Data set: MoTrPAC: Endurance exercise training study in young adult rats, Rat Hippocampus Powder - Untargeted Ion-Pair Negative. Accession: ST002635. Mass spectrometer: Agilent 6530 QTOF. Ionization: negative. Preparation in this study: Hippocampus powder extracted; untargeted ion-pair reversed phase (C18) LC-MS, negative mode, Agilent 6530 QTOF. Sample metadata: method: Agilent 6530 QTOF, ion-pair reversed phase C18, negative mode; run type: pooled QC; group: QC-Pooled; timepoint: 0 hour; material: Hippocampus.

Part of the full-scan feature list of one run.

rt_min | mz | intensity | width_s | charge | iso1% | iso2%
7.60 | 173.009 | 1.6e3 | 13 | - | - | -
7.60 | 558.971 | 1.2e3 | 9 | - | - | -
7.60 | 512.023 | 1.2e3 | 10 | - | - | -
7.61 | 116.929 | 4.3e3 | 22 | - | - | -
7.61 | 497.004 | 1.6e3 | 9 | - | - | -
7.61 | 654.993 | 1.4e3 | 19 | - | - | -
7.61 | 115.921 | 1.1e3 | 10 | - | - | -
7.65 | 296.184 | 1.4e3 | 11 | - | - | -
7.65 | 498.985 | 1.4e3 | 16 | - | - | -
7.65 | 580.980 | 1.2e3 | 12 | - | - | -
7.65 | 598.951 | 1.1e3 | 21 | - | - | -
7.65 | 393.018 | 1.0e3 | 5 | - | - | -
7.66 | 132.924 | 1.6e3 | 20 | - | - | -
7.66 | 572.989 | 1.5e3 | 21 | - | - | -
7.66 | 579.006 | 1.3e3 | 7 | - | - | -
7.66 | 522.973 | 1.2e3 | 21 | - | - | -
7.68 | 577.014 | 2.6e3 | 8 | - | - | -
7.68 | 505.001 | 2.4e3 | 14 | - | - | -
7.68 | 483.001 | 1.9e3 | 7 | - | - | -
7.68 | 381.009 | 1.5e3 | 16 | - | - | -
7.68 | 119.947 | 1.4e3 | 9 | - | - | -
7.68 | 299.006 | 1.3e3 | 9 | - | - | -
7.68 | 580.988 | 1.2e3 | 10 | - | - | -
7.68 | 611.144 | 1.2e3 | 37 | - | - | -
7.68 | 141.017 | 1.1e3 | 33 | - | - | -
7.68 | 390.143 | 1.1e3 | 18 | - | - | -
7.70 | 303.032 | 3.9e3 | 7 | - | - | -
7.70 | 555.032 | 2.5e3 | 8 | 1 | 44 | -
7.70 | 673.018 | 2.5e3 | 6 | 1 | 30 | 54
7.70 | 407.018 | 2.0e3 | 6 | - | - | -
7.70 | 463.011 | 2.0e3 | 16 | - | - | -
7.70 | 214.181 | 1.5e3 | 20 | - | - | -
7.70 | 454.174 | 1.5e3 | 5 | - | - | -
7.70 | 556.971 | 1.4e3 | 5 | - | - | -
7.70 | 494.199 | 1.3e3 | 10 | - | - | -
7.70 | 533.052 | 1.2e3 | 4 | - | - | -
7.71 | 651.036 | 3.9e3 | 6 | 1 | 25 | 42
7.71 | 629.054 | 3.8e3 | 6 | - | - | -
7.71 | 511.227 | 2.7e3 | 6 | 1 | 25 | -
7.71 | 418.094 | 2.6e3 | 7 | - | - | -
